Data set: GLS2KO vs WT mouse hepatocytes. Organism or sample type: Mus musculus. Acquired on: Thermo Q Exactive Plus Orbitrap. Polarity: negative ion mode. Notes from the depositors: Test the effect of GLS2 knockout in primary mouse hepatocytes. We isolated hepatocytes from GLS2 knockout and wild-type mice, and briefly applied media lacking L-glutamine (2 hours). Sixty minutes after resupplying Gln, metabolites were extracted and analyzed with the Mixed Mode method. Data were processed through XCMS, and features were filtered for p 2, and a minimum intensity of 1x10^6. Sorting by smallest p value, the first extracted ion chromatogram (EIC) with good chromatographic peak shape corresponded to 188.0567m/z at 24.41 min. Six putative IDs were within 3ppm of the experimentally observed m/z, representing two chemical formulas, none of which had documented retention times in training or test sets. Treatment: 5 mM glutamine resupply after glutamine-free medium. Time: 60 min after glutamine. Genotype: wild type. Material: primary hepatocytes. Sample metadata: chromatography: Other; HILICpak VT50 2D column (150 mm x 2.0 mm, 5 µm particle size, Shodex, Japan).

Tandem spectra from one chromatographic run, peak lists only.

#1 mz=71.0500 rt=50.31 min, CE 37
67.514 : 100

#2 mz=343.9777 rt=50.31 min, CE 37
56.315 : 4
57.798 : 4
79.701 : 5
98.949 : 21
126.905 : 100
143.005 : 4
231.444 : 4
338.539 : 4

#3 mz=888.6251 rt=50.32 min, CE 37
51.966 : 64
53.939 : 55
62.920 : 54
98.855 : 60
820.586 : 100

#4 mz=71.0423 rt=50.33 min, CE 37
50.828 : 95
53.899 : 100

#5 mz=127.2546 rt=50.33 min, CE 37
126.905 : 100

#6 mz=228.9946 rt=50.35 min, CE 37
71.126 : 100
95.262 : 14
95.333 : 14
97.383 : 18
99.579 : 13
107.961 : 12
123.294 : 16
184.871 : 16
225.860 : 15

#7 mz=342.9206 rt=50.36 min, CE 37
126.905 : 100

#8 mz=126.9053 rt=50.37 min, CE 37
126.905 : 100

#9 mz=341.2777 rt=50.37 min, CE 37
66.721 : 4
70.451 : 50
99.485 : 3
105.352 : 4
126.905 : 100
159.932 : 4
199.378 : 4
283.490 : 4
292.200 : 4

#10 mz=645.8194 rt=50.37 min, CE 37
50.059 : 5
126.905 : 100
254.818 : 7
299.877 : 30

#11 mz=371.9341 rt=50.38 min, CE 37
126.905 : 100

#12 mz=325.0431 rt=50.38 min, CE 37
85.947 : 100
125.077 : 87
167.027 : 92
320.244 : 92

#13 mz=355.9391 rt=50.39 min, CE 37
126.905 : 100

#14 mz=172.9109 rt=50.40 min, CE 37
93.919 : 83
102.526 : 90
105.553 : 98
112.896 : 100
145.319 : 95
164.711 : 87

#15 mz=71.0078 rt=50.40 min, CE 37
50.959 : 89
53.087 : 93
54.832 : 100

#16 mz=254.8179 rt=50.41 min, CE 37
126.905 : 100
254.818 : 12

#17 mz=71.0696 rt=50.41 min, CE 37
60.770 : 100

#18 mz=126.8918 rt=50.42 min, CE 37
126.905 : 100
127.049 : 1

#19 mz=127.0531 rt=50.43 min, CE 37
126.905 : 100
127.050 : 1

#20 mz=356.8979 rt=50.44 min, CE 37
126.905 : 100

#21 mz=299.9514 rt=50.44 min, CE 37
98.949 : 6
126.905 : 100
254.818 : 4

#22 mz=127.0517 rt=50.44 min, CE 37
126.905 : 100
127.049 : 1

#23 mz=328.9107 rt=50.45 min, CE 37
126.905 : 100

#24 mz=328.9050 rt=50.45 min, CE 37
126.905 : 100

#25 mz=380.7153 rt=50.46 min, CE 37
126.905 : 100
380.716 : 12

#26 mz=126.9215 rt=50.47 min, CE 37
126.905 : 100

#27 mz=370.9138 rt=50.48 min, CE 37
126.905 : 100

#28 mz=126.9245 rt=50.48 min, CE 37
126.905 : 100
127.049 : 1

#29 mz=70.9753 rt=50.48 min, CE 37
51.607 : 94
64.330 : 100

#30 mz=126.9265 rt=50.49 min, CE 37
126.905 : 100

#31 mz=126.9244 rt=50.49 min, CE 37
126.905 : 100

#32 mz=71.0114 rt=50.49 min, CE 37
54.610 : 90
57.453 : 99
58.666 : 100
63.441 : 83

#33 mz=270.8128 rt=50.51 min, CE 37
72.414 : 3
126.905 : 100

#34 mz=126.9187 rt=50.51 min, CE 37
126.756 : 1
126.905 : 100
127.050 : 1

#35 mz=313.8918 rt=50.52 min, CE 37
98.949 : 3
126.905 : 100

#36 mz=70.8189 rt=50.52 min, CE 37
53.356 : 92
58.184 : 93
58.407 : 100

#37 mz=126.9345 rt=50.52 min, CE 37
126.905 : 100
127.048 : 1

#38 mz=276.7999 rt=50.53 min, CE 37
126.905 : 100
276.800 : 86

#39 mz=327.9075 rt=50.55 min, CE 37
126.905 : 100

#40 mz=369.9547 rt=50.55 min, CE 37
126.905 : 100

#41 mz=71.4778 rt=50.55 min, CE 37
50.284 : 76
51.081 : 78
52.338 : 87
53.628 : 83
54.626 : 87
54.669 : 77
56.954 : 100
57.641 : 78
58.453 : 85
58.752 : 85
63.240 : 83
64.454 : 76
67.322 : 86
68.728 : 91

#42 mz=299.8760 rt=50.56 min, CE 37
98.949 : 3
126.905 : 100
254.818 : 6

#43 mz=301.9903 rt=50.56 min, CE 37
100.946 : 4
102.057 : 4
126.905 : 100

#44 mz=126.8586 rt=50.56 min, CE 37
126.905 : 100
127.050 : 1

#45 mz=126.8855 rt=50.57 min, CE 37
126.905 : 100

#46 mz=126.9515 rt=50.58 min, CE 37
126.905 : 100

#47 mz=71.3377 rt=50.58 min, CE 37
54.050 : 89
58.471 : 100

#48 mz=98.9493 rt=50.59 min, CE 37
82.955 : 5
98.949 : 100

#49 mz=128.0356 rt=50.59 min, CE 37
50.826 : 10
56.205 : 12
66.865 : 11
71.188 : 13
71.192 : 69
89.156 : 12
115.620 : 13
128.036 : 100

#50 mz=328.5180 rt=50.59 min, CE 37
126.905 : 100

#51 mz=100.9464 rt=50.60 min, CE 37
84.952 : 3
100.946 : 100

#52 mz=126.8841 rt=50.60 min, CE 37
126.905 : 100
127.052 : 1

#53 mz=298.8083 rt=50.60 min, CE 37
51.767 : 19
62.209 : 21
79.592 : 18
80.240 : 18
87.704 : 18
126.906 : 100
180.651 : 19

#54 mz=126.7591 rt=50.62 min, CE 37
126.905 : 100

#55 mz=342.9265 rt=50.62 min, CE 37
126.905 : 100

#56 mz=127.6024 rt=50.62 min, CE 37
126.905 : 100
128.036 : 1

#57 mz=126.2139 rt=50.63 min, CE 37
72.412 : 100

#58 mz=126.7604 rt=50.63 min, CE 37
126.905 : 100
127.049 : 1

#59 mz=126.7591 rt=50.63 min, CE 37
126.905 : 100
127.052 : 1

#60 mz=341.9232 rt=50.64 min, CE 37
126.905 : 100

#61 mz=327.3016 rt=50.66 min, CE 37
126.905 : 100
215.020 : 4
225.972 : 4
260.075 : 4
275.801 : 4

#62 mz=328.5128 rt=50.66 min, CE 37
126.905 : 100

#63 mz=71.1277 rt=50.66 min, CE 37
51.826 : 77
51.920 : 80
53.157 : 86
58.851 : 88
60.372 : 84
61.025 : 98
61.607 : 80
61.924 : 78
62.374 : 100
62.411 : 79
63.673 : 86
64.494 : 84
67.940 : 77
68.381 : 77

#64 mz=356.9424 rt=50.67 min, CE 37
126.905 : 100

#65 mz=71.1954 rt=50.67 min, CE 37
65.896 : 100
67.506 : 90

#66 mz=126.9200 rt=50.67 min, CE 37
126.905 : 100
127.050 : 1

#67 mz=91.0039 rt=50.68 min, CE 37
57.926 : 62
60.320 : 56
72.411 : 100

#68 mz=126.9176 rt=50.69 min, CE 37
126.905 : 100
127.049 : 1

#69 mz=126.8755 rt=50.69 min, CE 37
126.905 : 100
127.050 : 1

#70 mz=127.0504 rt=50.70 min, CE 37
126.905 : 100
127.052 : 1

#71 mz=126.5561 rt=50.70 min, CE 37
126.905 : 100
127.052 : 1

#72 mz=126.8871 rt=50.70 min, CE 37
126.905 : 100
127.051 : 1

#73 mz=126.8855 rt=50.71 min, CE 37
126.905 : 100

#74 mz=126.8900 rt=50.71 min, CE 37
126.905 : 100
127.049 : 1

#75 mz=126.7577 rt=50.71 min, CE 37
126.905 : 100
127.050 : 1

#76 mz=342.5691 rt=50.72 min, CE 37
126.905 : 100

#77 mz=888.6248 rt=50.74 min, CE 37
65.994 : 70
139.083 : 75
158.825 : 76
273.735 : 75
374.807 : 88
625.245 : 100

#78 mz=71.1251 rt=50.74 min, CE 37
50.606 : 100

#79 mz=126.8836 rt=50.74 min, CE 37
126.905 : 100
127.052 : 1

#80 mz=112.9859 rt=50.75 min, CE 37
68.996 : 100
72.403 : 4
112.986 : 2

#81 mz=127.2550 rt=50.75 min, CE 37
126.905 : 100
127.051 : 1

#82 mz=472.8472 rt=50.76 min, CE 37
67.086 : 6
126.905 : 100
151.103 : 5
161.991 : 5
162.007 : 5
170.802 : 5
238.104 : 6
299.877 : 10
399.473 : 6
426.832 : 7

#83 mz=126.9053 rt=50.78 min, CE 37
126.905 : 100

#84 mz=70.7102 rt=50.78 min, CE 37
59.106 : 93
59.961 : 100
62.039 : 99
64.790 : 83

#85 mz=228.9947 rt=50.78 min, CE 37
50.890 : 87
51.776 : 86
52.399 : 90
57.865 : 84
69.407 : 86
74.721 : 100
96.855 : 90
103.337 : 80
104.773 : 94
187.360 : 98
224.519 : 92

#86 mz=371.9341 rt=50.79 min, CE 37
126.905 : 100

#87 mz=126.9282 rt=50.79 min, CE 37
126.905 : 100

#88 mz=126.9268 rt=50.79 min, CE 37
126.905 : 100
127.049 : 1

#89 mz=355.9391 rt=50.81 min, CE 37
126.905 : 100

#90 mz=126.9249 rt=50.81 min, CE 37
126.905 : 100

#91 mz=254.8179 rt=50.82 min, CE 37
126.905 : 100
254.818 : 10
